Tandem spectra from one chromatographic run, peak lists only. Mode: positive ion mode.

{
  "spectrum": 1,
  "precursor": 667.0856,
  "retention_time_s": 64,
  "msms": [[112.0535, 0.07], [177.0059, 0.07], [349.8751, 0.06], [621.9609, 0.13], [622.0304, 1.00], [623.0343, 0.26], [624.0319, 0.06], [640.9933, 0.06]]
}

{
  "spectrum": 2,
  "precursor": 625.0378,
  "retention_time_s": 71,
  "msms": [[393.9706, 0.04], [475.9959, 0.04], [477.9888, 0.10], [540.0034, 0.15], [558.0153, 0.05], [622.0275, 1.00], [623.0300, 0.29]]
}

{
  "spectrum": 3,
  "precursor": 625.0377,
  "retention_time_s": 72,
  "msms": [[475.9937, 0.04], [477.9875, 0.07], [540.0072, 0.17], [558.0153, 0.05], [622.0291, 1.00], [623.0311, 0.30]]
}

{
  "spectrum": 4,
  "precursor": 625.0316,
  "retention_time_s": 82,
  "msms": [[477.9916, 0.07], [540.0074, 0.16], [622.0297, 1.00], [623.0319, 0.26]]
}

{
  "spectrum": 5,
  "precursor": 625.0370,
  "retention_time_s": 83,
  "msms": [[477.9921, 0.06], [540.0057, 0.15], [558.0208, 0.05], [622.0286, 1.00], [623.0312, 0.28]]
}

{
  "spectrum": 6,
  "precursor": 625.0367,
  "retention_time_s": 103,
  "msms": [[477.9895, 0.06], [540.0056, 0.16], [558.0135, 0.06], [622.0295, 1.00], [623.0320, 0.29]]
}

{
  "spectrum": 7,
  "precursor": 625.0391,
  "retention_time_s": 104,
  "msms": [[393.9704, 0.05], [477.9906, 0.08], [540.0071, 0.18], [558.0180, 0.06], [622.0287, 1.00], [623.0344, 0.28]]
}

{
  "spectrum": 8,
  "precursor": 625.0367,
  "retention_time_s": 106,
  "msms": [[477.9880, 0.05], [540.0069, 0.12], [558.0196, 0.05], [622.0303, 1.00], [623.0341, 0.25]]
}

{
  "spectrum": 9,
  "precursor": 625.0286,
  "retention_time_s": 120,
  "msms": [[477.9913, 0.07], [540.0098, 0.16], [558.0199, 0.06], [622.0330, 1.00], [623.0330, 0.23]]
}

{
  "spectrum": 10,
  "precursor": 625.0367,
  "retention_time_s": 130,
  "msms": [[455.9869, 0.05], [477.9867, 0.06], [540.0047, 0.19], [558.0195, 0.07], [622.0284, 1.00], [623.0321, 0.28]]
}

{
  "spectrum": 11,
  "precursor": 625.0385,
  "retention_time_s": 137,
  "msms": [[477.9885, 0.06], [540.0065, 0.15], [622.0293, 1.00], [623.0319, 0.27]]
}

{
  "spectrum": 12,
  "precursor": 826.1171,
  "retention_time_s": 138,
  "msms": [[188.0695, 0.63], [189.0742, 0.05], [205.0944, 0.16], [622.0281, 1.00], [623.0347, 0.20]]
}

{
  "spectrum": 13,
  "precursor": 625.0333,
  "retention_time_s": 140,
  "msms": [[477.9832, 0.06], [540.0083, 0.16], [558.0173, 0.04], [622.0276, 1.00], [623.0299, 0.25]]
}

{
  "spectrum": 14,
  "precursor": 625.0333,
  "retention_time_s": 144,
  "msms": [[455.9891, 0.04], [477.9890, 0.05], [540.0063, 0.15], [558.0197, 0.05], [622.0287, 1.00], [623.0336, 0.25]]
}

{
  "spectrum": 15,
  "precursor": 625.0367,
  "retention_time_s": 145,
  "msms": [[477.9915, 0.06], [540.0069, 0.13], [558.0193, 0.05], [622.0308, 1.00], [623.0328, 0.27]]
}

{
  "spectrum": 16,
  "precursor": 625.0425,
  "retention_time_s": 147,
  "msms": [[393.9690, 0.05], [475.9917, 0.04], [477.9881, 0.07], [540.0051, 0.19], [541.0106, 0.05], [558.0159, 0.07], [622.0263, 1.00], [623.0291, 0.27]]
}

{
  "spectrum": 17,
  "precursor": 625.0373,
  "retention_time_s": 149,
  "msms": [[477.9868, 0.04], [540.0048, 0.13], [558.0187, 0.05], [622.0284, 1.00], [623.0305, 0.28]]
}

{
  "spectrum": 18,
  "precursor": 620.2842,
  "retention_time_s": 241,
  "msms": [[269.9330, 0.05], [289.9429, 0.06], [331.9552, 0.08], [351.9604, 0.05], [353.9551, 0.06], [373.9624, 0.06], [393.9684, 0.16], [413.9756, 0.12], [415.9724, 0.10], [416.9611, 0.04], [455.9867, 0.20], [457.9820, 0.07], [475.9950, 0.18], [477.9891, 0.39], [540.0054, 1.00], [541.0143, 0.07], [558.0184, 0.29]]
}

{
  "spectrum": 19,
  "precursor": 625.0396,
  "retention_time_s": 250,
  "msms": [[477.9888, 0.06], [540.0062, 0.11], [558.0164, 0.04], [622.0300, 1.00], [623.0303, 0.23]]
}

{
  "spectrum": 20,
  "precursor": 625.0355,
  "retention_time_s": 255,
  "msms": [[477.9884, 0.07], [540.0046, 0.13], [558.0176, 0.05], [622.0295, 1.00], [623.0320, 0.26]]
}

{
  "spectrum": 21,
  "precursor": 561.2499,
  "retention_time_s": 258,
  "msms": [[120.0839, 0.05], [127.0860, 0.04], [166.0853, 0.04], [173.1198, 0.05], [183.1568, 0.04], [203.1480, 0.04], [212.1505, 0.04], [227.0979, 0.04], [251.1632, 0.04], [339.1520, 0.04], [378.2216, 0.05], [441.1862, 0.04], [561.2548, 1.00]]
}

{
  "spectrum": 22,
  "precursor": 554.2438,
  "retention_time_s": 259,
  "msms": [[111.0485, 0.10], [126.0212, 0.06], [148.0095, 0.06], [155.0715, 0.16], [162.1456, 0.06], [173.0816, 0.18], [199.1500, 0.06], [217.1044, 0.18], [261.1250, 0.06], [338.2621, 0.05], [389.1792, 0.05], [413.2535, 0.05], [433.2193, 0.07], [518.2285, 0.12], [536.2299, 0.53], [537.2529, 0.10], [538.2406, 0.07], [554.2490, 1.00]]
}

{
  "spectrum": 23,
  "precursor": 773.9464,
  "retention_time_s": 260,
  "msms": [[126.0211, 0.06], [337.2537, 0.05], [462.2659, 0.22], [463.2684, 0.07], [480.2760, 1.00], [481.2778, 0.30], [482.2778, 0.06], [498.2895, 0.25], [499.2904, 0.10], [516.2898, 0.08]]
}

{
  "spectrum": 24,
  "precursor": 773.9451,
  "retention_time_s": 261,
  "msms": [[126.0203, 0.07], [337.2582, 0.06], [462.2690, 0.27], [463.2716, 0.10], [480.2121, 0.06], [480.2760, 1.00], [481.2787, 0.40], [482.2747, 0.08], [498.2868, 0.20], [499.2941, 0.11], [516.3046, 0.06]]
}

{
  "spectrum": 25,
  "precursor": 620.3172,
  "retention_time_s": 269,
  "msms": [[125.9909, 0.06], [269.9346, 0.06], [289.9426, 0.06], [291.9378, 0.06], [331.9524, 0.09], [351.9608, 0.06], [353.9579, 0.06], [393.9684, 0.22], [413.9774, 0.13], [415.9795, 0.13], [455.9871, 0.21], [457.9813, 0.07], [475.9946, 0.23], [477.9892, 0.45], [478.9878, 0.05], [540.0059, 1.00], [541.0109, 0.13], [558.0170, 0.31]]
}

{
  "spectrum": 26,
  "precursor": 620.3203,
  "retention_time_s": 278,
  "msms": [[289.9427, 0.09], [291.9334, 0.06], [311.9477, 0.06], [331.9537, 0.15], [351.9606, 0.09], [352.9480, 0.05], [393.9691, 0.24], [413.9728, 0.13], [415.9740, 0.13], [455.2569, 0.08], [455.9857, 0.25], [457.9818, 0.07], [475.9914, 0.26], [477.9913, 0.42], [478.9909, 0.08], [540.0067, 1.00], [541.0104, 0.09], [558.0168, 0.34]]
}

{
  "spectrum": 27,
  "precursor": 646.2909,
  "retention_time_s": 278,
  "msms": [[126.0203, 0.05], [200.1666, 0.05], [206.1188, 0.06], [215.1433, 0.05], [228.1488, 0.05], [237.1577, 0.05], [249.0065, 0.05], [462.2717, 0.05], [463.2571, 0.06], [524.2390, 0.05], [554.1469, 0.11], [554.2465, 1.00], [555.2549, 0.39], [556.2437, 0.18], [570.7586, 0.04], [572.2534, 0.10], [581.0885, 0.07], [642.3688, 0.05]]
}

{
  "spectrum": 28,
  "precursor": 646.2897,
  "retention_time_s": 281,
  "msms": [[102.0385, 0.06], [145.0645, 0.08], [169.0631, 0.04], [179.0480, 0.06], [209.1303, 0.05], [213.0864, 0.07], [247.1660, 0.05], [301.2150, 0.04], [341.1900, 0.05], [479.2605, 0.09], [554.2491, 1.00], [555.1855, 0.04], [555.2526, 0.42], [556.2395, 0.15], [561.2657, 0.05], [574.1705, 0.05]]
}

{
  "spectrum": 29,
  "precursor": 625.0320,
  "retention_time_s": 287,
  "msms": [[477.9856, 0.08], [540.0065, 0.13], [622.0309, 1.00], [623.0338, 0.31]]
}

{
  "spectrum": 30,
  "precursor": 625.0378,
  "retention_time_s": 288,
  "msms": [[477.9864, 0.05], [540.0067, 0.15], [558.0182, 0.05], [622.0291, 1.00], [623.0344, 0.27]]
}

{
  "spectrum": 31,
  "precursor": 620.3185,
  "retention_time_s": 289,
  "msms": [[289.9422, 0.07], [290.9303, 0.05], [331.9527, 0.10], [351.9613, 0.09], [353.9542, 0.05], [393.9702, 0.20], [395.9649, 0.05], [413.9775, 0.13], [415.9744, 0.14], [455.9865, 0.18], [457.9848, 0.07], [475.9950, 0.17], [477.9915, 0.36], [540.0058, 1.00], [541.0067, 0.10], [558.0159, 0.35]]
}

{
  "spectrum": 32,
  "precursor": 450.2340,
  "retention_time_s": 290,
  "msms": [[101.0587, 0.05], [104.1104, 0.05], [111.0294, 0.09], [111.0497, 0.07], [114.0692, 0.06], [155.0708, 1.00], [156.0716, 0.07], [173.0792, 0.16], [174.0861, 0.07], [217.1027, 0.07], [239.0499, 0.06], [345.1655, 0.06], [433.2000, 0.14]]
}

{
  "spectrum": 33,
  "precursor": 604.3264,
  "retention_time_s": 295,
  "msms": [[109.1008, 0.22], [116.0758, 0.06], [130.0514, 0.09], [130.1012, 0.06], [144.0036, 0.06], [145.0589, 0.07], [155.1050, 0.22], [162.0225, 0.52], [173.1158, 0.17], [179.0491, 1.00], [231.2103, 0.07], [233.0568, 0.32], [241.2002, 0.07], [277.2202, 0.12], [295.2335, 0.06], [308.0893, 0.21], [309.1004, 0.09], [488.5855, 0.06]]
}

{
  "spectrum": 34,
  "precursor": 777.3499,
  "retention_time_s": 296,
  "msms": [[84.0794, 0.09], [113.0607, 0.05], [129.1008, 0.08], [149.0686, 0.06], [153.1379, 0.05], [184.0731, 0.10], [187.1107, 0.06], [191.0784, 0.05], [228.1263, 0.04], [260.1149, 0.05], [261.1287, 0.04], [410.1890, 0.04], [434.2105, 0.06], [552.9637, 0.05], [622.0275, 0.05], [694.3243, 0.04], [777.3488, 1.00]]
}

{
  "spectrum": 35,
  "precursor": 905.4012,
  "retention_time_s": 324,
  "msms": [[184.0750, 0.06], [243.0994, 0.07], [301.1397, 0.07], [607.2479, 0.06], [640.9235, 0.06], [651.3146, 0.07], [791.0577, 0.05], [905.4020, 1.00]]
}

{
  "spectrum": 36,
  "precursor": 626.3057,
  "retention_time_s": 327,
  "msms": [[131.0861, 0.05], [162.9557, 0.05], [168.0045, 0.05], [177.0229, 0.07], [189.1640, 0.17], [190.1646, 0.06], [289.9381, 0.06], [331.9400, 0.06], [414.9815, 0.06], [416.9617, 0.05], [478.9741, 0.05], [489.4271, 0.05], [540.0013, 0.05], [541.0037, 0.17], [542.0132, 0.08], [622.0275, 0.10], [623.0314, 1.00], [624.0229, 0.28]]
}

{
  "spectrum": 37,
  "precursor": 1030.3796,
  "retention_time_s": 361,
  "msms": [[437.1776, 0.05], [614.1886, 0.10], [616.0542, 0.05], [616.1742, 1.00], [617.1088, 0.04], [617.1803, 0.56], [618.1807, 0.12]]
}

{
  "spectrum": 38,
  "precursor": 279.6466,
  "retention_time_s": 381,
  "msms": [[104.1055, 0.27], [112.9899, 0.10], [118.9187, 0.08], [125.0010, 0.44], [130.0143, 0.08], [136.9267, 0.12], [146.9999, 0.09], [154.9403, 0.22], [172.9509, 0.13], [181.0320, 0.26], [184.0750, 1.00], [185.0801, 0.08], [190.9632, 0.23], [198.9703, 0.16], [210.9650, 0.12], [216.9803, 0.29], [228.9827, 0.12], [240.1001, 0.21]]
}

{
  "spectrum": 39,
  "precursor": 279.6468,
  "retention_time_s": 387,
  "msms": [[104.1060, 0.29], [112.9936, 0.21], [118.9205, 0.10], [124.9993, 0.07], [130.9998, 0.17], [136.9320, 0.11], [149.0147, 0.12], [158.0490, 0.07], [162.9455, 0.09], [163.0156, 0.16], [172.9524, 0.12], [180.9526, 0.12], [184.0716, 1.00], [192.9558, 0.13], [198.9683, 0.18], [216.9789, 0.34], [228.9858, 0.11], [258.0390, 0.11]]
}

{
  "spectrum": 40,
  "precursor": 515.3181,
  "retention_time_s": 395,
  "msms": [[86.0968, 0.28], [104.1052, 0.11], [146.9821, 1.00], [184.0719, 0.14], [216.9782, 0.06], [240.0912, 0.11], [254.9825, 0.05], [313.2197, 0.06], [313.2720, 0.82], [315.2840, 0.05], [459.2467, 0.72], [460.2560, 0.09], [464.2210, 0.06]]
}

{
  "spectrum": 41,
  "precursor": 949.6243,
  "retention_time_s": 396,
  "msms": [[184.0734, 1.00], [185.0771, 0.09], [246.1078, 0.05], [313.2371, 0.05], [313.2768, 0.06], [454.3028, 0.13], [478.3376, 0.05], [496.3398, 0.54], [497.3531, 0.05], [498.2627, 0.06], [499.2495, 0.07], [518.3198, 0.12], [604.2745, 0.05]]
}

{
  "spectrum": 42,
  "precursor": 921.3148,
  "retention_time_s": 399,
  "msms": [[136.0780, 0.05], [184.0680, 0.09], [282.2773, 1.00], [283.2798, 0.18], [300.2912, 0.11], [301.2957, 0.10], [518.3241, 0.05]]
}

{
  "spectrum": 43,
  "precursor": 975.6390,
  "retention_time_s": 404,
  "msms": [[104.1069, 0.20], [105.1100, 0.04], [136.0788, 0.04], [184.0744, 0.07], [496.3419, 1.00], [497.3459, 0.17], [498.3507, 0.07], [759.4034, 0.04]]
}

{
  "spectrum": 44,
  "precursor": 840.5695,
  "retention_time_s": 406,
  "msms": [[86.0792, 0.05], [146.9814, 0.15], [184.0693, 0.10], [339.2906, 0.06], [438.3078, 0.05], [460.2904, 0.06], [483.2411, 0.04], [485.2112, 0.04], [485.2668, 0.43], [486.2626, 0.11], [544.3358, 1.00], [545.3409, 0.19], [546.3447, 0.19]]
}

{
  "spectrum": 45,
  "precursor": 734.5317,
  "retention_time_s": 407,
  "msms": [[155.0101, 0.10], [184.0704, 0.05], [266.2826, 0.40], [267.2841, 0.13], [284.2927, 0.27], [285.2989, 0.05], [364.2574, 0.06], [420.2844, 0.13], [438.2968, 1.00], [439.3008, 0.19], [440.3048, 0.04]]
}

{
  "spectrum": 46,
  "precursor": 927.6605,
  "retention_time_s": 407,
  "msms": [[317.1788, 0.14], [318.1817, 0.04], [335.1880, 1.00], [336.1909, 0.22], [353.1975, 0.49], [354.2003, 0.12], [371.2077, 0.08], [595.4028, 0.78], [596.4014, 0.29], [597.4064, 0.06], [613.3351, 0.05], [613.4130, 0.35], [614.4185, 0.19], [615.4254, 0.05], [631.4204, 0.50], [632.4305, 0.20], [633.4277, 0.05]]
}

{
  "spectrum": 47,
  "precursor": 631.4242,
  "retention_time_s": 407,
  "msms": [[317.1772, 0.39], [318.1836, 0.05], [335.1871, 1.00], [336.1917, 0.18], [353.1130, 0.05], [353.1972, 0.42], [354.2027, 0.08]]
}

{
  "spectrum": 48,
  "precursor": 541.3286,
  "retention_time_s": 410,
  "msms": [[86.0947, 0.13], [104.1070, 1.00], [105.1118, 0.04], [146.9839, 0.11], [184.0710, 0.16], [240.1026, 0.09], [339.2930, 0.19], [340.2881, 0.06], [441.2451, 0.04], [458.0220, 0.04], [475.2238, 0.10], [485.2053, 0.05], [485.2629, 0.72], [486.2720, 0.06], [501.2332, 0.07], [504.2719, 0.06], [504.3426, 0.15], [541.3244, 0.05]]
}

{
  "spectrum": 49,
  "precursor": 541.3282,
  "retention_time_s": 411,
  "msms": [[104.1069, 1.00], [146.9809, 0.10], [184.0726, 0.06], [240.0768, 0.08], [339.2895, 0.11], [340.2898, 0.04], [398.2874, 0.04], [419.1770, 0.04], [475.2255, 0.06], [485.2605, 0.96], [486.2614, 0.10], [504.3066, 0.04], [504.3498, 0.05], [511.8087, 0.05], [541.3354, 0.05]]
}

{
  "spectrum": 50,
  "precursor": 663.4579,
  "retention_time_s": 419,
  "msms": [[184.0750, 0.05], [325.2108, 0.15], [343.2242, 1.00], [344.2283, 0.18]]
}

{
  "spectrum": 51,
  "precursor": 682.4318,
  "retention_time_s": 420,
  "msms": [[125.0007, 0.07], [184.0458, 0.05], [184.0713, 1.00], [185.0731, 0.06], [341.1784, 0.49], [342.1816, 0.13], [345.1596, 0.05], [359.1121, 0.05], [359.1880, 0.95], [360.1911, 0.33], [365.2058, 0.18], [377.2034, 0.14], [378.1979, 0.07]]
}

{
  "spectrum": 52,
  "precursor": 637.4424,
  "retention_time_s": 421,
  "msms": [[184.0719, 0.07], [317.2084, 1.00], [318.2118, 0.28], [341.2111, 0.07], [343.2257, 0.14]]
}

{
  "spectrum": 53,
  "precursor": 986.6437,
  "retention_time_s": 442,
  "msms": [[104.1056, 0.09], [184.0703, 0.14], [506.3613, 0.05], [524.3715, 1.00], [525.3733, 0.27], [526.3829, 0.06]]
}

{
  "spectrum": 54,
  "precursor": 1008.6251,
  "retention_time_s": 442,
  "msms": [[104.1066, 0.35], [184.0708, 0.07], [487.2769, 0.16], [488.2851, 0.05], [524.3264, 0.07], [524.3730, 0.62], [525.3738, 0.15], [526.3795, 0.06], [546.3514, 1.00], [547.3589, 0.26], [548.3527, 0.04]]
}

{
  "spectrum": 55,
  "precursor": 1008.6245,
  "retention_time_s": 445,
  "msms": [[104.1054, 0.19], [184.0714, 0.05], [487.2827, 0.08], [488.2711, 0.06], [524.3085, 0.05], [524.3724, 0.31], [546.2640, 0.05], [546.3524, 1.00], [547.3619, 0.20], [548.3560, 0.06]]
}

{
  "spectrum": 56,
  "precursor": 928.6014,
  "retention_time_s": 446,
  "msms": [[155.0109, 0.04], [183.0425, 0.28], [184.0372, 0.05], [294.3181, 0.24], [295.3180, 0.05], [312.2825, 0.05], [312.3220, 0.09], [313.3285, 0.09], [337.2682, 0.29], [338.2632, 0.05], [423.2786, 0.05], [424.3079, 0.04], [445.2816, 0.05], [448.3321, 0.11], [466.3304, 1.00], [467.3255, 0.22], [468.3317, 0.05]]
}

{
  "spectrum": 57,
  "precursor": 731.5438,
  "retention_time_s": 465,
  "msms": [[82.9457, 0.06], [184.0725, 0.45], [337.2651, 0.04], [345.2543, 0.05], [376.3113, 0.07], [377.2121, 0.07], [377.2648, 1.00], [378.2667, 0.45], [379.2762, 0.06], [380.2764, 0.05], [381.2481, 0.04]]
}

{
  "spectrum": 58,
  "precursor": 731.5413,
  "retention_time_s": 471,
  "msms": [[146.9856, 0.06], [184.0723, 0.78], [209.1550, 0.06], [237.1744, 0.05], [377.2036, 0.08], [377.2634, 1.00], [378.2652, 0.24], [401.2820, 0.07], [475.9958, 0.07]]
}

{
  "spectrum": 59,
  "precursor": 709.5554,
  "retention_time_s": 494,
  "msms": [[184.0729, 0.11], [205.0833, 0.05], [227.0514, 0.04], [241.0377, 0.06], [258.9362, 0.05], [338.3473, 0.05], [343.2050, 0.04], [344.0926, 0.05], [349.2635, 0.04], [351.2095, 0.05], [353.2658, 1.00], [354.2681, 0.32], [355.2778, 0.06], [377.2645, 0.07], [379.2244, 0.04], [379.2809, 0.84], [380.2874, 0.28]]
}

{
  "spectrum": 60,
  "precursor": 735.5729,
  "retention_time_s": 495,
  "msms": [[184.0733, 1.00], [343.1946, 0.05], [379.2180, 0.04], [379.2798, 0.82], [380.2834, 0.20]]
}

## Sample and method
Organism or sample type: Mus musculus
Instrument: maXis
Sample: material: esophagus; health: healthy; background: antibiotic treated (ampicillin, vancomycin, neomycin, metronidazole); method: C18 reverse phase, ESI positive, maXis Impact HD; treatment: gavage of Glycocholic acid; extract: methanol-water (7:3)
Project: Antibiotic Mice All Tissue
